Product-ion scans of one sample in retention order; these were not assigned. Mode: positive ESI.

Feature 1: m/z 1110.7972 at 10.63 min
strong (>30%): 226.952 362.925 430.915 498.903 566.895
medium (5-30%): 158.968 200.950 226.906 227.952 270.951 270.973 270.994 272.033 294.895 294.936 336.934 362.853 404.910 431.924 432.842 432.920 472.905 498.848 499.911 500.894 502.939 566.847 567.864 567.900 634.879 667.849 702.852 770.843 838.816 1042.809
weak (<5%): 216.919

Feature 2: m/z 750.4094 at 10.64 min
strong (>30%): 226.954 709.379 710.386 711.388
medium (5-30%): 135.003 158.963 200.951 216.925 270.965 270.989 352.898 420.888 711.274 712.365

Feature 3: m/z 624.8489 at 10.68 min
strong (>30%): 226.951 622.034
medium (5-30%): 158.963 200.951 216.921 218.915 393.964 413.977 455.993 476.000 477.972 478.007 539.997 557.999 558.037 621.895 623.035
weak (<5%): 109.093 349.966 415.959 618.514

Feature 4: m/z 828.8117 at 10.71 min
strong (>30%): 226.952
medium (5-30%): 158.967 200.957 216.928 218.916 270.976 284.920 294.938 352.896 362.920 404.917 420.875 430.920 447.903 488.877 556.826
weak (<5%): 269.995 286.910 297.982 354.909 358.143 420.807 489.874

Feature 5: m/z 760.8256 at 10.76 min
strong (>30%): 158.957 216.922 226.953
medium (5-30%): 200.954 218.918 227.958 294.904 336.924 352.899 354.980 362.889 362.919 420.880 430.922 598.822 693.568
weak (<5%): 132.978 184.057 270.970 350.998 354.889 429.364 514.862 693.522

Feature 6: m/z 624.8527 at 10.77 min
strong (>30%): 158.965 226.949 622.029
medium (5-30%): 175.021 200.954 216.922 218.926 282.962 331.945 333.934 353.926 354.967 455.973 540.018 558.020 623.033
weak (<5%): 135.004 176.033 226.897 232.933 290.923 294.931 352.907 352.941 413.998 475.989

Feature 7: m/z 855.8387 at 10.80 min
strong (>30%): 226.951
medium (5-30%): 158.962 200.950 243.948 244.048 294.934 311.015 311.927 312.041 312.966 336.916 362.907 362.931 378.833 378.864 378.916 379.907 380.952 430.929 461.009 474.925 498.910 515.884 536.014 582.883 599.450

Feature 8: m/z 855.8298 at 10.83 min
strong (>30%): 158.961 226.953 362.921
medium (5-30%): 172.034 200.941 200.962 216.912 227.958 242.934 243.941 244.972 270.979 294.925 310.930 311.934 312.009 312.042 313.040 336.915 337.934 348.967 355.112 378.878 378.906 379.928 380.956 384.912 430.894 447.872 625.490 634.880 852.667 853.672
weak (<5%): 487.016

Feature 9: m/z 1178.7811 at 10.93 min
strong (>30%): 226.952 362.927 430.913 498.902 566.883 634.869 702.867
medium (5-30%): 158.964 200.947 294.939 311.944 326.877 336.928 362.849 363.918 430.740 430.841 431.867 431.902 432.917 498.797 499.910 500.916 566.722 566.761 568.895 636.889 703.842 770.851 771.859 838.839 902.891 906.824 974.675 1084.769

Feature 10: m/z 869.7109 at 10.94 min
strong (>30%): 226.950
medium (5-30%): 158.965 200.951 294.933 321.238 362.928 392.897 430.907 431.906 556.861 587.436 866.664 867.676 869.723
weak (<5%): 165.028 226.899 298.032 322.245 336.919 430.855 585.431 613.475 615.498

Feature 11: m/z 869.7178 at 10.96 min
strong (>30%): 226.949 869.718
medium (5-30%): 158.967 200.953 216.920 294.934 362.921 392.886 404.918 420.863 430.866 430.919 498.880 566.894 867.706
weak (<5%): 156.970 321.204 321.238 349.185 422.887 548.493 578.534 614.447

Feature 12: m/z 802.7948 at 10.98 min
strong (>30%): 226.950
medium (5-30%): 158.957 200.952 294.937 362.921 430.900

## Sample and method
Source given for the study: animalia
Instrument: maXis
Preparation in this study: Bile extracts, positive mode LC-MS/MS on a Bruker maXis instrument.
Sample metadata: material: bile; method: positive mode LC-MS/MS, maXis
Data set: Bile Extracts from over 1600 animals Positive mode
